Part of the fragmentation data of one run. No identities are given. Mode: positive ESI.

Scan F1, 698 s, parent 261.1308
strong (20-100%): 261.1325. weak (0-20%): 244.1680,137.1045,127.9788,252.9030,226.8932,100.9304,236.8766.

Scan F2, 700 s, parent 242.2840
strong (20-100%): 242.2861. weak (0-20%): 105.0300,85.1008,181.1627,236.8857,157.1403,97.1009.

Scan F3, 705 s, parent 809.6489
strong (20-100%): 809.6498. weak (0-20%): 283.2610,312.3011,184.0713,805.6985,284.2592,311.2935,173.1233,552.5354,806.7038,107.0882,187.0801,217.1221,247.9078,264.2679,787.1861,304.0354,115.0518,357.2438,470.2955,489.3220,159.1398,409.2224,727.5731,313.2992,326.2989,362.3054,405.2536,566.5768,797.2346,109.0633,211.1460,507.3504,512.9706,215.0896,288.2141.

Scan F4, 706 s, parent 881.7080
strong (20-100%): 881.7111. weak (0-20%): 311.2962,312.2955,877.7398,268.2767,398.1898,133.0866,878.6936,365.9438,878.7635,189.0688,224.9624,299.1093,867.5638,107.0867,411.1657,130.0844,598.4411,604.0729,879.6061,879.8918,119.0852,250.1747,265.1149,313.2968,161.1329,501.2702,709.8765,176.1466,137.1030,329.7778,724.5003,173.1522,187.1251,283.2684,333.0258.

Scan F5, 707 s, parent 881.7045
strong (20-100%): 881.7084,311.2946. weak (0-20%): 312.2980,877.7563,313.2971,878.7507,153.1078,878.6037,366.1508,244.0450,879.7866,133.1041,147.1151,418.1765,164.1424,313.1596,463.2816,878.9208.

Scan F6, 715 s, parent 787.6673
strong (20-100%): 283.2635,311.2944. weak (0-20%): 284.2670,312.2993,184.0738.

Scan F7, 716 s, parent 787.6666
strong (20-100%): 311.2958,283.2641,312.2986. weak (0-20%): 284.2670,184.0728.

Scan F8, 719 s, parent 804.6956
strong (20-100%): 311.2947,283.2631,804.6895,312.2968. weak (0-20%): 284.2671.

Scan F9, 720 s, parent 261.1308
strong (20-100%): 261.1332. weak (0-20%): 139.1109,208.8888,200.8699,259.1111,165.0887,244.1657,176.1525,172.9373,229.0784.

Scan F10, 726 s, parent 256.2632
strong (20-100%): 256.2643. weak (0-20%): 121.0648,233.8975,142.1225,221.8946,81.0662,226.8967,97.0973.

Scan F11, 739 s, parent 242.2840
strong (20-100%): 242.2810. weak (0-20%): 85.1002,131.9821,236.8836,99.1158,153.1264.

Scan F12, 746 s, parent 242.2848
strong (20-100%): 242.2844. weak (0-20%): 84.0773,123.1192,102.0907,97.9446,90.9476,79.0550,236.8746,117.0434,153.1451,219.8716,202.1046.

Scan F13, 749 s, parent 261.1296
strong (20-100%): 261.1296. weak (0-20%): 245.1148,246.1102,231.8837,88.0827,192.9085,229.1372,141.9987,161.9198,199.1737,225.8865,236.8779.

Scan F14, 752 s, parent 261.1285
strong (20-100%): 261.1309. weak (0-20%): 228.1490,259.1202,231.8958,258.1854,254.9498,250.9363,220.0979,244.8394,258.8705,136.9007.

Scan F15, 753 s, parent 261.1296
strong (20-100%): 261.1282. weak (0-20%): 231.8982,211.9266,256.1288,208.9905,259.1227,243.8782,236.8752,239.8883,185.0983,254.9603,109.1135.

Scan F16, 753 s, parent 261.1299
strong (20-100%): 232.9456,181.0385,129.9799,111.0458,179.0924,208.8814,192.9939,209.8869,191.8484,208.9411,259.2864,196.9734.

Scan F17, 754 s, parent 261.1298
strong (20-100%): 261.1309. weak (0-20%): 164.9863,138.1022,238.9187,226.8932,121.0742,231.9033,198.9693,237.0010,236.8759,208.8897.

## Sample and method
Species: Homo sapiens
Acquired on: maXis
Sample: method: RP C18 LC-MS/MS positive, maXis qTOF; extract: 90% ethanol; material: feces (swab extract)
Study: AMG 500 antibiotics 09222016
Tags: Fecal, American Gut, antibiotic
MassIVE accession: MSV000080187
